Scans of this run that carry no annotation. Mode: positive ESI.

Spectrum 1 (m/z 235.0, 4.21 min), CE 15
79.0 315
125.1 228
138.9 806
139.9 1000
141.0 358
146.5 301
161.5 365
178.0 578
178.2 334
196.0 334
201.0 244
235.0 424
235.0 455
235.1 675

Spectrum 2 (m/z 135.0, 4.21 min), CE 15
65.5 788
79.0 515
93.0 455
98.1 1000
107.0 576
121.6 424

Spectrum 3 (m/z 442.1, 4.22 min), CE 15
111.1 272
135.0 320
159.0 1000
159.1 216
159.4 224
161.2 192
186.9 240
216.6 208
249.1 192
250.9 568
274.9 232
354.1 184
357.1 272
396.2 208

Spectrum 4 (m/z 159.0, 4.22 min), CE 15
61.0 244
79.0 187
81.0 246
87.0 207
100.0 146
101.0 368
113.0 239
115.0 181
117.0 1000
119.0 207
129.0 523
131.0 207
141.0 181
159.0 427

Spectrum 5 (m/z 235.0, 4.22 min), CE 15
57.0 136
63.2 92
86.9 102
117.0 162
121.1 92
133.3 111
138.1 111
138.9 838
156.9 143
179.1 102
191.0 165
195.0 267
199.1 92
235.0 1000

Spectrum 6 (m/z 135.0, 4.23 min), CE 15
134.1 1000
135.0 768

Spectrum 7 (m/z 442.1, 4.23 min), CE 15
82.4 504
113.0 601
132.0 845
135.0 582
152.1 525
159.0 933
159.0 1000
206.1 657
251.0 488
261.0 938
316.8 507
318.0 619
392.2 863
431.1 657

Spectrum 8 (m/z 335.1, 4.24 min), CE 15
122.9 297
138.9 1000
139.9 158
141.0 105
156.9 213
159.0 200
163.0 376
164.9 96
189.0 103
191.0 214
201.0 244
219.0 410
261.0 493
262.0 93

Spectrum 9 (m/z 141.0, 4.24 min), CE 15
69.9 385
70.3 1000
71.1 539
99.1 846
103.0 487
105.6 744
116.3 949
129.3 949
134.4 487

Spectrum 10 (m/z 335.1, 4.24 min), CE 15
81.1 235
122.9 296
138.9 1000
141.0 174
156.9 186
159.0 240
163.0 271
165.0 361
191.0 348
201.0 169
203.0 187
219.0 421
261.0 277
261.0 239

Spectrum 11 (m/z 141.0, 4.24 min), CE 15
69.0 1000
97.0 400
98.6 345

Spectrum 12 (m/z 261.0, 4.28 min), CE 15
66.7 1000
68.1 872
88.0 653
90.3 1000
95.9 564
112.9 604
114.5 919
141.0 762
144.6 822
146.9 584
163.0 807
185.6 891
206.3 802
237.6 604

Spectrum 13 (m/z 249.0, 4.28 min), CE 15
78.1 602
122.7 1000
138.9 145
141.0 188
156.0 203
163.9 333
165.2 319
168.1 166
184.1 370
188.1 159
192.0 261
193.0 254
235.1 196
249.0 863

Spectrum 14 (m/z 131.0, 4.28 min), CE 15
55.6 131
60.2 165
79.0 114
88.6 86
107.0 86
122.5 1000
123.1 246

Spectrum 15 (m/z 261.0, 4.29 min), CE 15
52.5 420
60.5 370
122.9 1000
136.0 420
137.0 432
138.9 365
138.9 874
141.0 383
147.2 369
156.9 617
177.0 766
185.0 506
195.0 444
221.0 457

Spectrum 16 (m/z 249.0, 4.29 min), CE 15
65.2 115
77.9 149
96.4 1000
99.1 527
107.1 236
123.7 100
139.9 155
150.1 263
226.2 149
231.0 162
232.1 108
249.1 135

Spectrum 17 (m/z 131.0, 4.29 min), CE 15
63.9 600
79.0 1000
83.7 578
101.0 311
114.0 640

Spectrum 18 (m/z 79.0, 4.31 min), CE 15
50.8 270
55.5 570
56.9 264
59.0 215
60.0 214
60.3 249
62.4 215
62.7 1000
64.6 507
67.3 229
70.3 320
73.2 681
76.9 312
79.2 229

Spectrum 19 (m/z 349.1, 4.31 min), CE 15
79.0 187
84.6 259
122.9 237
138.9 1000
141.0 200
156.9 247
163.0 449
165.0 278
175.0 175
191.0 396
198.9 222
201.0 393
219.0 385
261.0 598

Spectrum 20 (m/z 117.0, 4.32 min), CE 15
79.0 919
79.0 666
88.6 1000
94.2 524
111.0 500

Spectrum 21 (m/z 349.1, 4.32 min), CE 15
107.1 229
120.0 214
122.9 676
138.9 865
163.0 564
164.0 180
164.0 167
165.0 288
181.0 158
191.0 527
201.0 212
205.0 208
219.0 1000
261.0 315

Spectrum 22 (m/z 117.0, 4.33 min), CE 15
117.0 1000

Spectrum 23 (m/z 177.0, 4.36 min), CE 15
63.0 1000
69.0 305
77.5 360
77.7 310
79.0 735
89.9 769
94.7 301
103.0 522
104.2 586
117.0 448
124.9 502
135.0 1000
159.0 491
167.7 355

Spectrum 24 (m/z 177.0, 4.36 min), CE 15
63.0 476
79.0 1000
85.0 593
101.0 221
103.0 586
105.0 269
107.0 255
113.0 309
113.0 281
115.0 318
117.0 586
118.0 290
129.0 255
140.1 290

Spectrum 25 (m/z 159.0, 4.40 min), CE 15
57.4 859
63.0 509
65.8 650
74.3 479
84.8 468
87.7 631
87.8 544
88.8 1000
101.8 577
103.0 847
111.0 729
117.0 957
129.0 979
138.6 479

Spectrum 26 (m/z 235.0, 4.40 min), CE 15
87.0 878
120.9 489
138.9 654
138.9 677
139.9 404
156.9 496
161.0 223
166.9 245
176.1 295
186.3 345
192.6 252
209.1 324
216.1 273
235.0 1000

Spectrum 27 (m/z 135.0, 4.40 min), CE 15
57.8 462
63.0 476
79.0 543
79.4 452
95.0 476
107.0 452
110.5 667
114.3 500
124.7 1000
135.0 500

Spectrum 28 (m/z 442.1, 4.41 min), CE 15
135.0 215
141.0 105
159.0 1000
180.0 129
187.1 124
209.0 140
239.8 124
372.1 215
375.4 172
382.9 150
391.0 188
403.3 193
434.2 134
442.3 167

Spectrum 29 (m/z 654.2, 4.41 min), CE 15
133.0 271
147.0 412
159.0 906
159.1 506
160.0 352
161.3 271
177.0 1000
191.5 635
250.6 400
371.7 282
391.9 306
443.2 447
535.4 341
654.4 612

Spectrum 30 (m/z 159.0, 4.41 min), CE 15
77.0 401
86.0 207
87.0 622
101.0 401
105.0 235
111.0 207
117.0 425
127.0 207
129.3 318
131.0 215
137.0 201
141.0 1000
159.0 317
159.0 469

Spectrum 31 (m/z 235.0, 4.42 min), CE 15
79.0 169
88.0 129
133.1 217
134.1 143
136.0 285
138.9 924
140.1 129
152.1 149
163.1 217
195.0 135
195.0 163
199.1 333
219.0 156
235.0 1000

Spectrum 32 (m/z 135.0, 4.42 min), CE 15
79.0 375
81.0 797
83.0 375
97.1 1000
105.0 575
108.0 425
135.3 550

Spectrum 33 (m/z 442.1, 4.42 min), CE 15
79.0 154
111.0 362
113.0 225
117.0 409
141.0 214
151.1 243
151.1 267
159.0 1000
159.0 166
161.0 356
165.4 166
217.0 172
223.2 202
326.0 184

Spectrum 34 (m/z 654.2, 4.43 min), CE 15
80.0 156
101.9 162
122.0 300
135.0 116
159.0 1000
177.0 395
179.0 132
227.2 84
236.0 174
335.1 179
363.3 121
469.5 137
631.8 137
639.4 89

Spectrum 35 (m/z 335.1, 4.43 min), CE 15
122.9 187
138.9 1000
141.0 103
156.9 167
159.0 168
163.0 220
165.0 282
191.0 202
201.0 174
203.0 144
219.0 422
220.0 137
261.0 462
262.0 217

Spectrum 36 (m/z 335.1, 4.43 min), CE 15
79.0 144
117.0 140
122.9 323
138.9 1000
139.9 166
156.9 243
163.0 240
165.0 218
191.0 209
201.0 192
203.0 108
219.0 399
261.0 452
262.0 237

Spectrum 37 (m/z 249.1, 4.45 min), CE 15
55.8 615
69.0 642
78.3 569
78.4 973
99.2 542
129.8 1000
139.7 578
156.1 642
156.9 936
184.3 532
193.1 523
197.0 596
223.4 862
247.2 624

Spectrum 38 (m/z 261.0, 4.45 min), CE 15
79.0 358
122.9 431
123.9 239
138.9 622
141.0 293
146.9 459
149.0 303
156.6 495
163.0 1000
165.0 262
191.0 259
217.5 239
219.5 284
227.1 275

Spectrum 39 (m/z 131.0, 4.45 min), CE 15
53.7 195
57.5 520
58.4 1000
63.0 234
71.1 272
79.0 273

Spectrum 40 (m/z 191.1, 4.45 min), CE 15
63.0 156
79.0 354
79.2 230
101.2 238
104.0 150
115.0 237
116.0 184
133.0 286
135.1 245
157.3 197
163.0 170
183.9 503
184.6 1000
191.1 265

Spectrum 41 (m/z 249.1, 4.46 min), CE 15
68.0 353
80.4 279
88.0 405
111.8 304
126.5 519
138.9 607
161.0 215
168.0 367
184.1 253
191.0 228
210.1 240
230.8 228
231.0 532
249.1 1000

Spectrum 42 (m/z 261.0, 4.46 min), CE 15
79.0 298
117.0 242
118.1 403
133.0 468
138.9 1000
140.0 290
147.0 242
149.0 258
163.0 589
186.0 266
189.0 347
195.1 274
219.0 314
261.1 323

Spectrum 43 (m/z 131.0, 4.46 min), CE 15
79.0 113
79.0 528
98.1 569
105.0 1000

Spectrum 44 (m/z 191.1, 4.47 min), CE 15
59.0 286
63.0 202
77.0 440
89.0 476
93.0 1000
95.0 190
101.0 476
103.0 500
110.1 381
119.0 774
133.0 202
152.1 190
158.0 274
174.1 238

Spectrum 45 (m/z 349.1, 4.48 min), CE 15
112.9 167
116.4 242
119.7 174
138.9 420
146.8 176
146.9 181
163.0 370
165.0 328
191.0 220
201.0 496
219.0 1000
241.5 216
248.0 448
261.0 169

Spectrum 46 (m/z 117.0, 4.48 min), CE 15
79.7 697
92.4 1000

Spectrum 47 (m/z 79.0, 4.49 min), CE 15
56.3 1000
58.9 714
65.6 357

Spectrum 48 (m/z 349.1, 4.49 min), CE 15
122.9 1000
131.0 216
137.0 152
138.9 831
141.0 201
153.0 178
163.0 300
191.0 414
192.0 186
201.0 558
219.0 380
222.0 188
261.0 900
262.0 276

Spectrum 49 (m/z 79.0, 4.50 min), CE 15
76.0 1000

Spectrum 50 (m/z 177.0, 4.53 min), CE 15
54.0 569
63.3 700
66.0 600
78.8 677
79.0 1000
98.4 700
105.1 508
111.0 731
113.3 531
120.0 539
120.9 500
129.0 708
137.0 500
159.0 639

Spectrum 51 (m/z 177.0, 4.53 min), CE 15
65.0 280
79.0 466
91.1 222
97.0 222
103.0 423
113.0 251
117.0 946
119.0 344
131.0 738
135.0 1000
145.0 401
159.0 632
161.0 373
167.9 251

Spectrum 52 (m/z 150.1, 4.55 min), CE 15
52.4 1000
62.8 868
67.1 732
71.8 807
76.0 650
82.8 891
83.3 603
88.5 663
90.3 795
96.1 663
103.6 687
104.6 952
117.3 963
129.7 603

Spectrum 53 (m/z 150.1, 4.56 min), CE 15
57.3 849
57.4 455
108.3 1000
112.4 606
119.0 485
141.4 424
147.5 697

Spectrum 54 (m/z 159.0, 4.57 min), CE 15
54.7 499
56.9 417
73.2 537
99.0 379
103.0 512
113.0 1000
115.0 436
117.0 409
117.0 786
122.0 385
129.0 423
131.0 461
135.1 752
159.0 682

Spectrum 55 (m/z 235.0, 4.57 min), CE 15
89.8 389
111.1 416
113.0 323
131.0 267
138.9 534
139.9 373
156.9 367
159.0 228
174.3 217
177.0 273
194.0 261
207.1 206
235.0 1000
235.1 256

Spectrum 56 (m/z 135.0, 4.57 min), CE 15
53.7 531
63.3 806
79.0 656
107.8 624
122.0 1000

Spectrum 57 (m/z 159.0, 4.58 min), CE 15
79.0 184
79.0 260
85.0 319
87.0 590
88.0 152
101.0 135
103.0 417
115.0 281
117.0 390
129.0 352
131.0 1000
131.0 189
139.4 330
159.0 835

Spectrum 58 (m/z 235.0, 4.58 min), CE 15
65.0 311
84.4 274
138.9 1000
156.9 962
159.0 368
165.0 295
168.1 253
172.0 773
179.0 528
181.1 302
191.1 321
195.0 576
195.0 349
235.0 972

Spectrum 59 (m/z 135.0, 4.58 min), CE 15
94.5 938
98.6 1000

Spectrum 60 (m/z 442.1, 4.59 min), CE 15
107.5 714
135.4 765
159.0 877
161.0 867
162.3 725
211.4 795
236.8 725
240.0 725
260.7 938
329.6 725
359.8 928
380.3 786
405.5 1000
408.5 745

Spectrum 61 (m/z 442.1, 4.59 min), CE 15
131.0 222
135.0 222
138.4 454
159.0 1000
173.7 278
235.0 402
274.7 165
286.2 247
327.5 268
333.8 211
342.3 314
353.7 175
420.6 268
426.9 180

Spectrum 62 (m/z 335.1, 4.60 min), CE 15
79.0 129
122.9 382
138.9 1000
156.9 311
159.0 175
163.0 346
164.9 312
177.0 160
191.0 203
195.0 198
201.0 112
203.0 192
219.0 543
261.0 755

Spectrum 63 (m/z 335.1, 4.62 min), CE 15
104.9 126
122.9 285
138.9 1000
139.9 174
156.9 471
163.0 208
165.0 188
191.0 125
201.0 278
203.0 136
219.0 542
220.0 114
221.0 109
261.0 540

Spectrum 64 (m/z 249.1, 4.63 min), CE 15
59.8 588
60.0 462
74.3 571
89.5 597
117.9 521
120.4 580
120.4 504
130.2 471
131.9 529
142.6 454
169.1 714
193.9 655
220.1 504
249.0 1000

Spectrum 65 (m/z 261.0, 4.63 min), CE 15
79.0 173
79.1 60
100.1 100
117.4 1000
122.9 313
138.9 262
146.9 70
155.9 64
165.0 78
167.0 74
201.0 237
203.0 243
245.1 62
261.1 62

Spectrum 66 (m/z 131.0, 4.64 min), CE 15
61.0 360
63.0 380
93.0 1000
113.1 440

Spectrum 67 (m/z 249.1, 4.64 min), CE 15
115.0 281
126.1 386
127.0 684
148.3 419
192.1 263
195.0 263
214.0 1000
249.0 281

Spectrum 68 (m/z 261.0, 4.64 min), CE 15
120.0 518
122.9 471
123.9 836
124.9 336
139.9 327
141.0 1000
149.0 400
159.9 591
163.0 573
189.0 322
190.0 300
198.0 282
202.1 354
219.0 536

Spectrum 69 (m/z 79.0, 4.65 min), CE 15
50.5 549
59.6 549
60.1 549
60.2 591
61.4 437
63.6 596
67.0 563
67.5 605
68.1 420
68.2 690
69.9 407
71.1 450
71.1 789
77.4 1000

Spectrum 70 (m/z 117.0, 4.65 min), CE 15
53.1 261
61.3 246
67.1 1000
73.4 348
79.0 319
109.2 391

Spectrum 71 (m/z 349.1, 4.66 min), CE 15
122.9 751
138.9 631
141.0 191
149.9 167
156.9 310
181.0 184
191.0 430
201.0 573
219.0 693
233.0 177
251.0 167
261.0 1000
262.0 196
287.9 235

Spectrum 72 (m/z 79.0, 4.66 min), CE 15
62.8 1000

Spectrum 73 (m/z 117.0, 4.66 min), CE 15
117.0 1000

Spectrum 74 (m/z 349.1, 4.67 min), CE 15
122.9 449
138.9 1000
139.3 177
141.0 413
145.0 151
156.9 185
163.0 418
165.0 262
181.0 151
182.1 196
191.0 164
219.0 283
261.0 695
278.6 156

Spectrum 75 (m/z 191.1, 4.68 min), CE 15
63.8 604
83.4 584
88.8 651
99.9 547
100.6 538
112.4 868
117.1 990
121.2 1000
129.9 613
133.0 613
136.9 623
163.8 584
166.8 679
172.9 783

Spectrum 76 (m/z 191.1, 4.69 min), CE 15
67.0 430
76.1 919
77.0 581
92.0 323
101.0 484
103.0 355
105.0 436
113.0 562
131.0 1000
141.0 419
149.9 677
160.4 371
174.6 548
176.8 468

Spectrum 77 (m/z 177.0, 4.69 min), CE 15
65.8 340
73.8 416
73.8 358
79.0 1000
79.4 373
81.6 464
86.7 340
87.0 521
105.0 359
110.7 354
112.9 354
117.0 435
159.0 593
173.5 325

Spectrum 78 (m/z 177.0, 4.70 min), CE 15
53.7 416
77.0 528
79.0 720
81.4 400
85.0 432
103.0 604
117.0 664
119.0 752
131.0 368
135.0 440
141.0 320
143.0 312
159.0 1000
174.0 328

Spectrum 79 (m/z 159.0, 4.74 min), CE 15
56.3 410
62.0 552
72.4 489
73.1 573
78.9 418
87.0 446
98.5 418
101.0 864
103.0 839
113.0 474
117.0 1000
131.0 498
131.0 545
159.0 935

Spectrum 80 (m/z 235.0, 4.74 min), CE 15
74.6 180
97.1 119
117.0 211
122.9 123
133.2 123
138.9 1000
139.0 131
140.9 163
154.9 110
192.1 185
195.0 172
225.4 101
235.0 335
235.2 211

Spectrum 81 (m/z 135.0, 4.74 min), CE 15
63.8 96
71.1 52
74.8 1000
75.1 138
79.0 123
79.2 76
80.2 58
109.1 133
120.9 67
135.0 84

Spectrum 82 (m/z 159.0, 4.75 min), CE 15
63.0 174
67.0 154
79.0 179
86.0 152
87.0 191
98.9 167
103.0 253
113.0 1000
117.0 333
129.0 444
131.0 191
141.0 247
143.0 185
159.0 636

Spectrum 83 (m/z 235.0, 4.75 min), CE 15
117.0 247
119.0 399
120.0 208
120.9 376
122.9 328
133.0 176
138.9 1000
140.9 208
159.0 208
175.0 183
179.3 208
214.9 384
235.0 813
235.0 615

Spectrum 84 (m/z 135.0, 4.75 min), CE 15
50.9 921
79.0 447
135.0 1000

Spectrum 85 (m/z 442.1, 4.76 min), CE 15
56.7 399
60.2 485
73.6 405
79.8 405
108.5 430
114.2 436
145.9 546
159.0 1000
160.0 528
193.5 798
261.1 571
285.0 473
349.9 559
384.4 607

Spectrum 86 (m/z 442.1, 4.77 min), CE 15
101.1 107
159.0 1000
161.0 107
167.2 115
204.0 209
211.1 167
219.0 115
223.1 175
236.1 154
283.4 145
283.9 184
327.4 132
351.5 244
391.7 132

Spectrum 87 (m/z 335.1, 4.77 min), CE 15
120.7 142
122.9 333
138.9 1000
156.9 304
159.0 188
163.0 261
165.0 306
191.0 123
195.0 131
201.0 259
203.0 133
219.0 541
220.0 131
261.0 454

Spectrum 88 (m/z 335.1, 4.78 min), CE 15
79.0 154
122.9 346
138.9 1000
156.9 291
159.0 144
163.0 349
165.0 215
191.0 353
195.0 168
201.0 218
219.0 536
221.0 128
261.0 463
262.0 161

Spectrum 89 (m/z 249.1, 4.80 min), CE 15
51.3 431
55.7 429
65.0 696
68.1 530
72.3 451
91.0 480
112.2 490
129.2 1000
156.7 500
170.7 559
174.1 480
194.4 510
199.4 794
245.0 421

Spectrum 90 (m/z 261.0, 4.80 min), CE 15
77.6 638
79.5 375
79.9 244
92.4 244
116.4 406
122.8 256
122.9 1000
138.9 316
142.0 375
146.9 325
173.0 331
175.0 344
191.0 250
201.0 301

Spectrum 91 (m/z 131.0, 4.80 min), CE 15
59.4 136
79.0 1000
105.0 264
113.0 464
131.0 127

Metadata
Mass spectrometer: Waters SYNAPT G2-S
